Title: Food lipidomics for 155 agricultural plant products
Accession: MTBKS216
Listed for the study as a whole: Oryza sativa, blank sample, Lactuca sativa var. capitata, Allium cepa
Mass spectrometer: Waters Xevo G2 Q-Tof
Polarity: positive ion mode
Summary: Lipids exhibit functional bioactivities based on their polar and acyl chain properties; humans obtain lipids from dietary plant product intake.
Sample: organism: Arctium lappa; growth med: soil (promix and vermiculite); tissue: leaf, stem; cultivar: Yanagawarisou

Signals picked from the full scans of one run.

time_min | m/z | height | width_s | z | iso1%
0.07 | 196.999 | 4.1e2 | 2 | - | -
0.09 | 190.957 | 6.9e2 | 4 | - | -
0.09 | 155.970 | 4.5e2 | 2 | - | -
0.10 | 182.988 | 5.0e2 | 2 | - | -
0.10 | 391.286 | 3.7e2 | 2 | - | -
0.13 | 170.125 | 4.0e2 | 2 | - | -
0.13 | 188.958 | 7.6e2 | 2 | - | -
0.15 | 149.025 | 2.9e2 | 2 | - | -
0.16 | 149.933 | 7.5e2 | 3 | - | -
0.17 | 196.997 | 6.9e2 | 2 | - | -
0.19 | 155.975 | 2.8e2 | 3 | - | -
0.19 | 190.958 | 5.2e2 | 6 | - | -
0.21 | 182.986 | 2.9e2 | 2 | - | -
0.22 | 147.928 | 6.2e2 | 2 | - | -
0.23 | 151.036 | 3.9e2 | 1 | - | -
0.23 | 139.914 | 3.1e2 | 2 | - | -
0.24 | 136.062 | 9.3e2 | 3 | - | -
0.25 | 425.157 | 1.1e3 | 5 | - | -
0.25 | 170.066 | 7.4e2 | 2 | - | -
0.25 | 575.169 | 5.8e2 | 1 | - | -
0.25 | 144.080 | 3.8e2 | 9 | - | -
0.25 | 195.120 | 3.5e2 | 14 | - | -
0.25 | 291.048 | 1.3e3 | 1 | - | -
0.25 | 118.086 | 9.8e2 | 1 | - | -
0.25 | 104.108 | 9.2e2 | 2 | - | -
0.25 | 156.042 | 8.6e2 | 1 | - | -
0.25 | 155.155 | 8.4e2 | 7 | - | -
0.26 | 419.112 | 1.2e3 | 3 | - | -
0.26 | 207.140 | 9.0e2 | 14 | - | -
0.28 | 165.054 | 6.7e2 | 6 | - | -
0.28 | 235.160 | 3.4e2 | 11 | - | -
0.28 | 167.100 | 2.8e2 | 11 | - | -
0.32 | 147.118 | 1.4e3 | 11 | - | -
0.32 | 177.092 | 1.1e3 | 9 | - | -
0.32 | 109.064 | 7.4e2 | 10 | - | -
0.32 | 103.055 | 7.2e2 | 9 | - | -
0.32 | 161.098 | 6.6e2 | 10 | - | -
0.32 | 209.152 | 5.7e2 | 9 | - | -
0.36 | 363.182 | 1.3e3 | 9 | - | -
0.36 | 147.081 | 1.3e3 | 10 | - | -
0.36 | 141.072 | 1.2e3 | 14 | - | -
0.36 | 191.146 | 9.3e2 | 8 | - | -
0.36 | 205.123 | 7.7e2 | 10 | - | -
0.36 | 121.102 | 6.1e2 | 13 | - | -
0.39 | 191.064 | 4.9e2 | 12 | - | -
0.39 | 213.153 | 4.2e2 | 14 | - | -
0.39 | 225.150 | 3.8e2 | 14 | - | -
0.43 | 275.200 | 1.1e3 | 9 | - | -
0.43 | 235.174 | 4.2e2 | 8 | - | -
0.46 | 529.305 | 8.2e2 | 8 | 1 | 46
0.46 | 197.002 | 5.3e2 | 6 | - | -
0.47 | 315.159 | 1.4e3 | 9 | - | -
0.47 | 665.332 | 1.2e3 | 5 | - | -
0.47 | 199.133 | 8.1e2 | 8 | - | -
0.47 | 291.196 | 7.0e2 | 10 | - | -
0.47 | 161.135 | 5.4e2 | 9 | - | -
0.47 | 391.217 | 5.4e2 | 10 | - | -
0.47 | 348.186 | 3.1e2 | 9 | - | -
0.49 | 349.239 | 1.2e3 | 11 | - | -
0.49 | 181.123 | 1.1e3 | 12 | - | -
0.49 | 352.209 | 1.0e3 | 6 | - | -
0.49 | 684.368 | 9.9e2 | 8 | - | -
0.49 | 201.094 | 6.0e2 | 8 | - | -
0.49 | 149.130 | 4.0e2 | 8 | - | -
0.51 | 170.130 | 5.0e2 | 17 | - | -
0.51 | 373.127 | 4.5e2 | 3 | - | -
0.51 | 197.155 | 4.0e2 | 11 | - | -
0.51 | 129.068 | 3.9e2 | 10 | - | -
0.53 | 145.099 | 5.3e2 | 7 | - | -
0.53 | 283.189 | 4.9e2 | 4 | - | -
0.53 | 118.084 | 3.9e2 | 8 | - | -
0.53 | 173.056 | 3.2e2 | 6 | - | -
0.55 | 378.228 | 6.3e2 | 8 | - | -
0.55 | 255.157 | 4.2e2 | 5 | - | -
0.56 | 147.933 | 5.8e2 | 10 | - | -
0.56 | 197.116 | 3.6e2 | 6 | - | -
0.58 | 141.060 | 3.4e2 | 2 | - | -
0.59 | 269.201 | 4.3e2 | 6 | - | -
0.59 | 268.193 | 3.7e2 | 5 | - | -
0.59 | 204.141 | 5.7e2 | 5 | - | -
0.59 | 118.090 | 3.4e2 | 1 | - | -
0.59 | 293.203 | 3.0e2 | 1 | - | -
0.60 | 511.289 | 5.5e2 | 3 | - | -
0.60 | 208.108 | 4.8e2 | 3 | - | -
0.60 | 188.956 | 3.9e2 | 2 | - | -
0.60 | 249.207 | 1.2e3 | 7 | - | -
0.60 | 529.301 | 4.1e2 | 4 | - | -
0.60 | 204.138 | 2.8e2 | 3 | - | -
0.61 | 149.931 | 5.3e2 | 11 | - | -
0.61 | 660.404 | 2.9e2 | 2 | - | -
0.61 | 235.170 | 2.9e2 | 2 | - | -
0.61 | 182.990 | 5.2e2 | 2 | - | -
0.62 | 201.131 | 6.2e2 | 2 | - | -
0.62 | 188.964 | 4.1e2 | 7 | - | -
0.62 | 144.981 | 6.0e2 | 3 | - | -
0.62 | 226.199 | 6.6e2 | 3 | - | -
0.62 | 170.128 | 6.6e2 | 2 | - | -
0.62 | 171.148 | 4.2e2 | 8 | - | -
0.63 | 208.102 | 3.5e2 | 1 | - | -
0.63 | 225.138 | 3.3e2 | 2 | - | -
0.64 | 129.101 | 3.6e2 | 2 | - | -
0.64 | 147.931 | 7.7e2 | 3 | - | -
0.64 | 118.087 | 4.8e2 | 6 | - | -
0.64 | 267.186 | 3.6e2 | 6 | - | -
0.65 | 772.453 | 2.8e2 | 3 | - | -
0.65 | 190.958 | 5.3e2 | 17 | - | -
0.65 | 351.251 | 4.0e2 | 2 | - | -
0.66 | 349.242 | 8.7e2 | 4 | - | -
0.66 | 293.203 | 4.3e2 | 2 | - | -
0.66 | 343.233 | 4.3e2 | 2 | - | -
0.66 | 170.131 | 3.9e2 | 2 | - | -
0.66 | 235.174 | 3.0e2 | 2 | - | -
0.66 | 144.977 | 5.4e2 | 1 | - | -
0.66 | 226.202 | 4.8e2 | 1 | - | -
0.66 | 177.055 | 3.5e2 | 1 | - | -
0.67 | 269.197 | 6.3e2 | 2 | - | -
0.68 | 181.121 | 8.8e2 | 6 | - | -
0.68 | 172.168 | 2.9e2 | 2 | - | -
0.68 | 213.148 | 1.3e3 | 4 | - | -
0.68 | 207.104 | 1.0e3 | 5 | - | -
0.68 | 188.956 | 5.9e2 | 3 | - | -
0.68 | 269.212 | 4.2e2 | 2 | - | -
0.68 | 295.226 | 2.8e2 | 3 | - | -
0.69 | 161.132 | 3.2e2 | 2 | - | -
0.69 | 230.127 | 2.8e2 | 3 | - | -
0.69 | 289.294 | 3.4e2 | 4 | - | -
0.69 | 149.931 | 7.7e2 | 11 | - | -
0.70 | 188.961 | 5.4e2 | 4 | - | -
0.71 | 269.194 | 5.9e2 | 2 | - | -
0.71 | 349.237 | 4.7e2 | 5 | - | -
0.71 | 201.163 | 3.3e2 | 1 | - | -
0.71 | 269.202 | 6.1e2 | 3 | - | -
0.71 | 333.203 | 5.6e2 | 2 | - | -
0.71 | 170.124 | 3.7e2 | 2 | - | -
0.72 | 218.155 | 4.6e2 | 5 | - | -
0.72 | 215.027 | 3.3e2 | 2 | - | -
0.72 | 303.193 | 4.5e2 | 2 | - | -
0.72 | 190.953 | 3.9e2 | 2 | - | -
0.73 | 195.135 | 3.0e2 | 2 | - | -
0.73 | 182.990 | 2.8e2 | 2 | - | -
0.73 | 207.107 | 4.7e2 | 3 | - | -
0.73 | 328.239 | 3.0e2 | 1 | - | -
0.74 | 188.957 | 6.1e2 | 7 | - | -
0.74 | 208.098 | 3.0e2 | 2 | - | -
0.75 | 182.986 | 3.7e2 | 2 | - | -
0.76 | 244.262 | 6.6e2 | 4 | - | -
0.76 | 202.122 | 4.7e2 | 2 | - | -
0.76 | 185.117 | 3.5e2 | 1 | - | -
0.78 | 291.195 | 6.1e2 | 3 | - | -
0.78 | 202.116 | 3.4e2 | 2 | - | -
0.79 | 268.192 | 9.1e2 | 5 | - | -
0.79 | 149.939 | 2.8e2 | 2 | - | -
0.79 | 343.221 | 7.0e2 | 1 | - | -
0.79 | 241.204 | 3.9e2 | 4 | - | -
0.79 | 289.294 | 2.8e2 | 3 | - | -
0.80 | 118.087 | 5.8e2 | 1 | - | -
0.80 | 228.068 | 3.3e2 | 5 | - | -
0.80 | 170.128 | 4.7e2 | 4 | - | -
0.81 | 277.184 | 4.7e2 | 2 | - | -
0.81 | 146.977 | 4.7e2 | 3 | - | -
0.82 | 288.289 | 1.4e3 | 5 | - | -
0.82 | 190.958 | 6.4e2 | 8 | - | -
0.82 | 188.961 | 5.2e2 | 2 | - | -
0.82 | 202.120 | 3.1e2 | 2 | - | -
0.82 | 163.042 | 3.0e2 | 4 | - | -
0.82 | 202.124 | 4.2e2 | 4 | - | -
0.82 | 333.202 | 5.1e2 | 2 | - | -
0.82 | 257.163 | 4.8e2 | 3 | - | -
0.82 | 135.119 | 2.8e2 | 2 | - | -
0.84 | 197.001 | 5.8e2 | 1 | - | -
0.84 | 229.121 | 4.0e2 | 2 | - | -
0.84 | 149.026 | 3.1e2 | 5 | - | -
0.85 | 153.127 | 5.4e2 | 4 | - | -
0.85 | 144.983 | 8.4e2 | 14 | - | -
0.85 | 182.119 | 2.9e2 | 2 | - | -
0.86 | 182.985 | 2.8e2 | 6 | - | -
0.86 | 227.068 | 1.2e3 | 1 | - | -
0.86 | 221.118 | 3.3e2 | 2 | - | -
0.86 | 257.171 | 3.1e2 | 2 | - | -
0.86 | 171.151 | 2.9e2 | 2 | - | -
0.86 | 587.260 | 2.9e2 | 1 | - | -
0.87 | 190.952 | 4.4e2 | 3 | - | -
0.87 | 352.288 | 3.0e2 | 2 | - | -
0.87 | 229.123 | 3.8e2 | 2 | - | -
0.88 | 170.133 | 2.9e2 | 2 | - | -
0.88 | 199.166 | 3.4e2 | 5 | - | -
0.89 | 315.201 | 4.1e2 | 2 | - | -
0.89 | 135.119 | 5.0e2 | 2 | - | -
0.90 | 583.306 | 4.3e2 | 3 | - | -
0.90 | 582.305 | 4.0e2 | 8 | - | -
0.90 | 355.095 | 3.7e2 | 4 | - | -
0.93 | 135.116 | 3.4e2 | 4 | - | -
0.93 | 107.069 | 2.9e2 | 3 | - | -
0.94 | 153.129 | 4.1e2 | 3 | - | -
0.94 | 315.196 | 3.9e2 | 4 | - | -
0.94 | 221.114 | 3.1e2 | 2 | - | -
0.95 | 253.218 | 3.1e2 | 2 | - | -
0.95 | 599.425 | 3.0e2 | 3 | - | -
0.96 | 207.175 | 1.1e3 | 3 | - | -
0.96 | 191.178 | 3.8e2 | 2 | - | -
